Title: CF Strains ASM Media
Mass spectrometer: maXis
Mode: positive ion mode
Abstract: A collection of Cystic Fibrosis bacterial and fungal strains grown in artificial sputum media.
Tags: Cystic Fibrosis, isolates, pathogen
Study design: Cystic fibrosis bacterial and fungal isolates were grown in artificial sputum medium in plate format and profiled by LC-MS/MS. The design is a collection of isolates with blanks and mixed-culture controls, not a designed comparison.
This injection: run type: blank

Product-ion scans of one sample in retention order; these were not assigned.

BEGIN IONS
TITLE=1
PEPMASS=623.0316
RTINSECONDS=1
125.987 28
333.947 30
351.954 23
393.973 41
415.973 22
475.995 35
477.990 53
540.007 82
558.022 39
623.032 100
END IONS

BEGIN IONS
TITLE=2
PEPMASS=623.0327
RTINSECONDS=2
351.965 23
393.964 27
413.981 25
415.968 25
455.989 38
477.985 80
540.008 90
541.013 25
558.016 25
623.033 100
END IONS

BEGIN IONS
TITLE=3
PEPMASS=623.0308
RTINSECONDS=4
290.930 11
347.973 16
351.963 12
393.970 24
455.987 13
475.997 12
477.990 24
540.006 72
558.015 21
623.030 100
END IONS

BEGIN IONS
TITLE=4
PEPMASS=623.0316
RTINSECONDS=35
331.956 26
455.987 26
456.091 25
475.991 26
477.990 40
540.003 100
541.026 31
558.016 57
559.022 32
623.030 73
END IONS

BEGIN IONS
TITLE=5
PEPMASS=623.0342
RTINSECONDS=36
268.958 16
393.964 22
413.981 23
415.971 18
475.994 19
477.988 70
540.009 100
558.013 29
602.021 17
623.030 93
END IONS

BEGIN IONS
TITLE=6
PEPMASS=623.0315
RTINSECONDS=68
125.992 15
336.951 14
393.969 21
413.973 18
439.368 13
455.990 25
540.011 47
558.010 17
620.851 14
623.031 100
END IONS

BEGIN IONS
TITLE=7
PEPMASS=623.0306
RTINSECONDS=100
125.995 24
393.969 25
413.975 47
455.987 28
475.993 55
477.982 42
494.002 25
540.003 73
558.019 35
623.031 100
END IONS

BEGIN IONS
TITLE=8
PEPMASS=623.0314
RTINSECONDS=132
331.954 27
393.967 24
457.983 28
477.989 71
495.869 24
540.003 74
541.007 27
558.016 33
621.020 25
623.028 100
END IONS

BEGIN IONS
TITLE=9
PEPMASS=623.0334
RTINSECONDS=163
205.017 24
206.974 25
289.943 32
413.978 38
416.947 22
457.986 23
476.008 40
477.989 84
540.009 100
623.039 98
END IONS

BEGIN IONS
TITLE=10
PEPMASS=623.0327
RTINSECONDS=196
331.954 24
371.968 20
393.964 25
455.991 20
475.991 42
477.993 65
478.973 20
540.006 100
558.011 22
623.036 40
END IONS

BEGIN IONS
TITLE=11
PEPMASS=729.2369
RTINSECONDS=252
160.042 31
218.091 55
255.111 100
256.120 36
272.139 36
274.083 60
299.104 31
348.101 76
350.118 47
380.068 33
END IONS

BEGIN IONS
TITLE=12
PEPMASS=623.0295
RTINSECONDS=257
188.006 20
289.948 21
393.971 32
455.980 24
477.989 62
540.007 100
541.013 28
558.015 49
621.502 21
623.032 95
END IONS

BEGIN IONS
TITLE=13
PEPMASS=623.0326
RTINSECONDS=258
125.988 20
413.980 17
415.973 29
455.989 25
476.983 17
479.010 17
540.008 100
558.016 17
602.014 21
623.025 88
END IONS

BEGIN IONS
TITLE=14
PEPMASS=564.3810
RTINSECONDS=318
141.048 39
178.874 27
231.866 29
274.167 25
307.128 45
318.827 25
349.046 29
360.012 27
466.934 28
564.375 100
END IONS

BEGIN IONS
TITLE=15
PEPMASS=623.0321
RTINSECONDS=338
186.977 33
228.978 27
287.943 40
410.223 31
475.991 72
477.989 100
540.004 94
558.019 37
621.421 85
623.037 90
END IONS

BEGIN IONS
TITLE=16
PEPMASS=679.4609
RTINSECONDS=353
223.765 10
291.224 11
326.734 10
345.161 10
350.206 11
409.011 12
482.045 12
510.979 11
585.038 11
679.463 100
END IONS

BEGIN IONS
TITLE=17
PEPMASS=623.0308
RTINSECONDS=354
126.000 26
143.091 27
289.945 39
415.967 31
455.980 54
475.991 36
477.995 77
540.006 100
558.021 50
623.035 67
END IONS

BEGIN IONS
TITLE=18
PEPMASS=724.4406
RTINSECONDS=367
123.041 7
309.043 6
313.355 6
372.083 6
418.070 6
437.193 100
438.197 26
439.208 12
473.191 8
482.154 6
END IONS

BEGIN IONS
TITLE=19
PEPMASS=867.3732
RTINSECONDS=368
90.073 8
232.002 7
235.952 9
242.290 7
323.219 7
439.202 7
453.168 100
454.171 54
455.168 25
699.713 7
END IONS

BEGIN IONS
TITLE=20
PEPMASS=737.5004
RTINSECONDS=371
117.091 16
118.093 13
240.132 13
290.251 13
329.142 13
437.193 93
438.196 21
439.527 13
509.233 13
737.502 100
END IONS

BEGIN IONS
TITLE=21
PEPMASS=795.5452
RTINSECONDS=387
115.079 12
117.093 14
119.104 17
272.980 13
367.169 12
371.152 16
398.899 12
408.348 12
451.243 13
795.544 100
END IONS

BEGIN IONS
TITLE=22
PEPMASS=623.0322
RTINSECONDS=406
309.946 28
393.973 35
413.975 27
415.966 30
458.991 26
475.991 35
477.989 58
540.007 100
621.420 49
623.032 89
END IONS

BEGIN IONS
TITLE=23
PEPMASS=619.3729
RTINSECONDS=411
289.941 29
310.930 26
393.970 39
395.955 26
411.983 47
414.970 27
455.987 85
477.986 35
540.005 100
602.016 26
END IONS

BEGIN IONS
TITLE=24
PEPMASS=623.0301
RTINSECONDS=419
291.940 31
371.964 39
393.973 39
413.975 43
414.047 47
455.975 69
469.841 32
477.982 59
540.006 100
623.034 76
END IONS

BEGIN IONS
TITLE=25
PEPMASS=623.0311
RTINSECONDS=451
115.083 36
264.265 47
349.966 36
393.970 53
415.974 44
477.986 71
540.004 39
540.969 41
541.004 43
623.030 100
END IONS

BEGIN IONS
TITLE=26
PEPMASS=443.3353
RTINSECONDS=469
135.120 13
137.138 13
164.928 11
184.074 14
202.064 10
214.165 10
219.050 10
360.216 10
399.237 14
443.333 100
END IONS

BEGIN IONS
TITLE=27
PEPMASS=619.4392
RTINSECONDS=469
98.069 16
371.975 40
393.967 16
413.981 16
415.968 18
455.991 22
477.982 19
540.005 62
558.020 25
619.433 100
END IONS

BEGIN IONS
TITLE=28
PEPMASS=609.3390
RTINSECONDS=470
97.100 9
133.083 11
140.923 9
175.043 10
177.116 10
232.135 9
425.397 9
477.412 9
489.290 10
609.341 100
END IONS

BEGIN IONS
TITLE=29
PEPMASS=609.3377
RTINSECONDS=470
177.124 20
207.096 9
226.967 9
364.965 13
371.166 10
391.194 10
474.333 9
544.585 9
552.724 11
609.339 100
END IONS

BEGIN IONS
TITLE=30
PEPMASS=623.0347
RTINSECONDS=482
115.092 20
264.264 35
393.973 21
455.985 41
476.008 25
477.998 53
540.005 85
558.015 53
562.144 20
623.035 100
END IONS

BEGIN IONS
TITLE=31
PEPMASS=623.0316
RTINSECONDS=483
264.265 18
351.009 18
393.977 19
411.980 20
413.978 32
477.976 29
477.987 25
540.008 85
558.015 23
623.037 100
END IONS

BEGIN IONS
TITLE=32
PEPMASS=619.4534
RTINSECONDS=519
87.047 57
117.091 53
117.110 53
176.141 55
204.147 65
263.087 51
264.267 100
265.272 84
465.715 52
489.326 52
END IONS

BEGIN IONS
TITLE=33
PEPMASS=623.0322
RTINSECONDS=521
264.266 53
331.950 37
371.959 35
413.969 35
475.998 38
477.990 65
478.982 34
540.006 81
558.013 48
623.031 100
END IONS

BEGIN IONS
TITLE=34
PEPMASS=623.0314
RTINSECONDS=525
204.977 33
264.268 47
353.954 34
393.974 32
413.975 32
455.991 69
540.007 100
558.010 37
620.362 36
623.029 88
END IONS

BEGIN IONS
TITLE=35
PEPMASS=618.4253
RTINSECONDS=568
119.099 31
123.120 28
133.986 30
233.174 28
264.213 30
264.264 100
287.090 28
408.987 27
615.585 30
616.581 29
END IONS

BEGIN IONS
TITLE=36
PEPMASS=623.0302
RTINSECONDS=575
264.268 100
265.272 31
331.958 35
371.968 23
475.999 34
477.981 26
540.006 59
558.019 60
620.362 28
623.032 55
END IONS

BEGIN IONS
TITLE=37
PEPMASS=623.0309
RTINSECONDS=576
264.268 100
265.268 27
265.294 19
282.277 30
339.087 19
477.985 23
540.007 76
540.999 30
558.015 42
623.038 83
END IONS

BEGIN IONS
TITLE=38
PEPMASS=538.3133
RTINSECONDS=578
83.089 27
261.172 23
264.271 23
281.293 25
282.281 100
283.280 25
283.313 25
284.296 32
318.937 23
538.310 97
END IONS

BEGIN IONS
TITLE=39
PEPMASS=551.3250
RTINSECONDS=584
200.007 10
210.766 11
221.144 9
224.078 10
252.267 11
298.357 11
335.116 10
375.935 10
549.477 13
551.325 100
END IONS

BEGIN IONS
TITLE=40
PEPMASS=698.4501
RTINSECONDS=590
87.045 100
99.083 32
117.090 33
144.077 31
175.141 31
203.124 63
261.170 83
344.773 33
599.503 37
698.447 53
END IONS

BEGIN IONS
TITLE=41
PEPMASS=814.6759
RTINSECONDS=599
117.090 12
149.131 10
184.073 100
185.080 15
252.266 17
264.270 13
282.292 10
370.367 11
616.596 21
635.622 11
END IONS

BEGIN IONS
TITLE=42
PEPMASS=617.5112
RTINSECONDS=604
241.103 45
353.950 46
415.983 41
416.965 68
455.989 58
457.314 41
477.990 43
540.008 43
615.499 53
617.513 100
END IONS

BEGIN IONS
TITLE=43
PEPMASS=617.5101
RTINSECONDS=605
225.885 43
314.269 43
339.358 51
477.986 77
524.671 45
539.997 63
558.006 44
573.352 56
615.586 100
617.510 57
END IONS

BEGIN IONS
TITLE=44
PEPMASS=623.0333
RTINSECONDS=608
187.119 38
252.263 46
264.270 87
265.275 95
282.277 40
309.950 46
475.987 38
540.007 65
621.411 38
623.029 100
END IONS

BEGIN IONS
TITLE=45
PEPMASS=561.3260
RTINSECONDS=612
282.280 100
282.320 19
299.306 19
309.329 28
310.313 94
327.335 46
516.377 14
559.381 77
559.515 19
561.334 45
END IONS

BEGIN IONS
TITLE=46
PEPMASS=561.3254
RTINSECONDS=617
281.296 31
282.280 100
299.308 26
309.328 24
310.311 96
321.132 23
327.338 27
559.380 35
559.522 29
561.327 59
END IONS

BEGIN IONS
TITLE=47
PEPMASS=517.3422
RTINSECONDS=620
147.114 13
251.049 44
251.124 8
253.047 8
307.109 85
308.112 13
363.172 100
364.174 25
473.268 11
515.354 19
END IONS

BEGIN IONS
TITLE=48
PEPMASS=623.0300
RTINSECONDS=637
264.269 49
265.278 39
269.931 27
413.970 28
455.982 28
540.005 47
558.020 29
619.365 24
620.360 26
623.037 100
END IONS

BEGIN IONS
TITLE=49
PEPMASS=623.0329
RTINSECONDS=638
186.963 38
264.269 77
265.278 39
393.972 50
539.998 78
558.022 80
620.367 46
621.368 35
621.426 41
623.026 100
END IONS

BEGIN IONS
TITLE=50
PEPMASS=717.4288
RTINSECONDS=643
83.098 23
497.286 25
577.519 100
578.520 68
669.406 51
670.410 29
671.418 24
702.399 51
703.411 30
713.499 22
END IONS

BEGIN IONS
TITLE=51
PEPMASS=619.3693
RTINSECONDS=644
264.271 100
265.277 34
265.307 38
282.280 30
329.958 31
478.007 73
539.998 48
558.010 44
559.527 56
619.370 100
END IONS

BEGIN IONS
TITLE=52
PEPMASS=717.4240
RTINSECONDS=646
109.103 15
184.083 15
208.966 18
233.197 16
547.112 20
577.516 100
578.514 24
601.402 16
669.401 34
702.401 45
END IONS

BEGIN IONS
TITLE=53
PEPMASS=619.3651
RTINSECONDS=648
222.112 24
264.268 31
415.959 28
477.989 25
540.004 36
573.366 24
616.578 25
617.385 35
617.416 23
619.370 100
END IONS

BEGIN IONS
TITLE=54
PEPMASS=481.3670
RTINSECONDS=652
97.102 15
162.010 16
184.895 13
226.236 13
263.198 74
271.274 17
310.323 13
313.178 34
412.111 12
481.366 100
END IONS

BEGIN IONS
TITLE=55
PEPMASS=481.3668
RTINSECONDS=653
228.238 11
239.143 12
259.113 12
263.195 45
264.174 14
267.219 11
283.181 14
313.178 42
333.051 13
481.367 100
END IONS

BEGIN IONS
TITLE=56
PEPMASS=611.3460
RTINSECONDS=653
230.891 8
263.234 8
273.196 8
283.175 7
284.263 8
313.179 100
313.222 9
314.183 18
553.383 79
554.393 35
END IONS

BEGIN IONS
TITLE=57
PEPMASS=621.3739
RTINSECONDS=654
313.180 100
314.181 21
345.200 10
540.004 16
553.387 52
554.387 24
558.017 11
619.363 37
619.436 11
621.377 13
END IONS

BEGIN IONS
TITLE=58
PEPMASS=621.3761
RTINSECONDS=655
139.154 13
263.195 24
264.270 18
312.171 13
313.181 100
451.306 14
540.014 14
553.387 81
554.392 21
619.363 71
END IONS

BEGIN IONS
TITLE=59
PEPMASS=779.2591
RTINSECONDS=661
175.140 26
235.162 14
246.242 17
249.156 14
313.177 19
553.388 100
554.394 30
555.399 23
610.533 15
643.511 15
END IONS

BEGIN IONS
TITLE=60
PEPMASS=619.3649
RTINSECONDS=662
264.270 32
282.283 30
291.963 20
313.179 69
314.186 27
540.008 32
553.387 76
616.584 22
617.599 24
619.364 100
END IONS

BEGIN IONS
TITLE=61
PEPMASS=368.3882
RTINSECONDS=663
125.006 13
128.147 11
130.161 22
201.212 12
256.260 25
283.273 13
312.326 15
324.325 18
325.326 12
368.386 100
END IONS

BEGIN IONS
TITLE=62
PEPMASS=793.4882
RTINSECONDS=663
164.003 19
184.071 21
260.167 100
261.167 34
283.259 12
286.141 12
313.183 27
314.190 12
553.386 18
793.488 32
END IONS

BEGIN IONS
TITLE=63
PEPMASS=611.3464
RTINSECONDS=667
117.090 9
173.154 9
263.194 10
310.306 17
313.178 100
314.185 18
493.370 9
553.388 36
554.391 16
609.345 24
END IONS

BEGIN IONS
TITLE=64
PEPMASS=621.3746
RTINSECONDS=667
264.270 31
265.269 20
313.180 100
315.188 18
415.983 20
477.980 20
553.386 36
558.011 33
619.364 56
619.438 25
END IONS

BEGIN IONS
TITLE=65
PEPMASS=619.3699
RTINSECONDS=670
86.107 17
259.927 16
365.308 16
477.984 20
540.001 28
558.024 15
562.446 17
575.442 17
616.559 28
619.365 100
END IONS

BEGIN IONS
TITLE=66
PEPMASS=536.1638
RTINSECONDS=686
149.044 30
239.093 21
281.054 21
281.291 24
282.051 39
282.279 100
283.031 21
299.062 46
299.307 24
344.976 31
END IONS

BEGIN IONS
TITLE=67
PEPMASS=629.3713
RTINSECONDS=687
196.865 13
243.935 19
250.854 17
310.831 13
311.301 13
331.222 15
368.983 14
431.214 19
461.208 16
629.372 100
END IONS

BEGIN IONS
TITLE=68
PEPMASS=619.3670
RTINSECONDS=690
107.968 26
117.090 24
196.865 25
264.267 32
264.329 23
403.250 21
455.989 28
540.012 23
602.035 22
619.368 100
END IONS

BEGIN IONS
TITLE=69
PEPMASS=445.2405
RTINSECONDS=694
123.054 15
128.153 12
231.070 11
256.971 12
277.177 10
341.158 12
341.203 21
343.224 12
399.239 22
445.240 100
END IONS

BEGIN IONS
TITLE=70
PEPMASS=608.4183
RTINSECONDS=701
90.975 11
190.924 10
216.913 10
310.347 13
327.340 11
539.432 12
605.579 11
606.328 11
606.572 20
608.416 100
END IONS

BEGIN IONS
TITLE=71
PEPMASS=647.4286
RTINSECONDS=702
117.092 10
243.302 10
264.268 27
412.438 10
529.488 9
608.415 100
609.421 21
610.420 12
645.608 12
647.432 33
END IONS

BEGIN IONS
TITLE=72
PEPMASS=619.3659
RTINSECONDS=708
130.051 28
167.029 31
252.148 26
336.286 27
351.867 29
411.984 27
457.983 27
573.364 43
577.481 25
619.369 100
END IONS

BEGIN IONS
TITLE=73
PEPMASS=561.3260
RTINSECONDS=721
282.281 11
299.329 12
310.319 14
399.106 11
503.150 11
515.325 11
516.337 16
559.380 75
559.515 47
561.326 100
END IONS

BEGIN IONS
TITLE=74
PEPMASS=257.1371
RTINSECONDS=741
80.053 13
136.088 12
146.065 38
147.068 38
175.065 100
186.056 36
198.098 12
203.104 13
228.140 14
237.136 14
END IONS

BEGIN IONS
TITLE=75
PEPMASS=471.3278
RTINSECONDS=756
132.986 12
173.008 11
184.128 12
209.170 14
217.081 11
219.042 14
222.978 12
405.169 13
445.137 11
471.329 100
END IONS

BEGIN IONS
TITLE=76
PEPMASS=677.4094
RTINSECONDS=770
439.203 9
495.266 59
496.270 17
551.327 100
552.327 18
607.387 44
608.394 16
663.453 52
664.460 10
677.407 27
END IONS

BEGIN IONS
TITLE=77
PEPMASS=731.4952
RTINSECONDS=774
87.049 4
495.253 3
607.388 4
672.640 4
685.433 11
686.438 100
686.547 3
687.123 3
687.442 98
688.442 23
END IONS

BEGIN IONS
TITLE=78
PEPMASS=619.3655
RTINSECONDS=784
96.918 16
264.269 68
265.271 29
282.278 25
311.301 16
475.993 23
490.293 23
573.362 21
616.573 35
619.363 100
END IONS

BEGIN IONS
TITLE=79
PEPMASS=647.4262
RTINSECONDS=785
145.967 15
252.270 16
257.251 15
264.266 100
282.276 19
292.299 16
630.614 23
632.641 17
644.593 17
647.424 36
END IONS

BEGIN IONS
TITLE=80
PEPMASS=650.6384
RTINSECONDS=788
224.030 17
226.946 21
252.267 29
264.269 100
265.270 23
282.278 26
382.402 13
383.266 14
647.437 28
648.433 13
END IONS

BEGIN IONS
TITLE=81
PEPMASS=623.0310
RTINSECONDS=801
82.944 18
174.943 16
203.125 16
245.142 19
264.259 15
415.974 19
477.995 32
540.006 100
558.014 29
623.036 27
END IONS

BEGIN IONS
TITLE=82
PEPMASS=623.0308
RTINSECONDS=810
248.985 19
413.974 31
455.990 23
457.003 27
475.999 31
477.995 46
540.001 71
540.089 21
541.013 27
623.030 100
END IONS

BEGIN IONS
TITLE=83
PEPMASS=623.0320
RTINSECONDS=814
316.942 27
393.966 17
395.962 27
455.985 43
457.978 22
477.989 58
540.009 80
541.010 30
558.007 46
623.034 100
END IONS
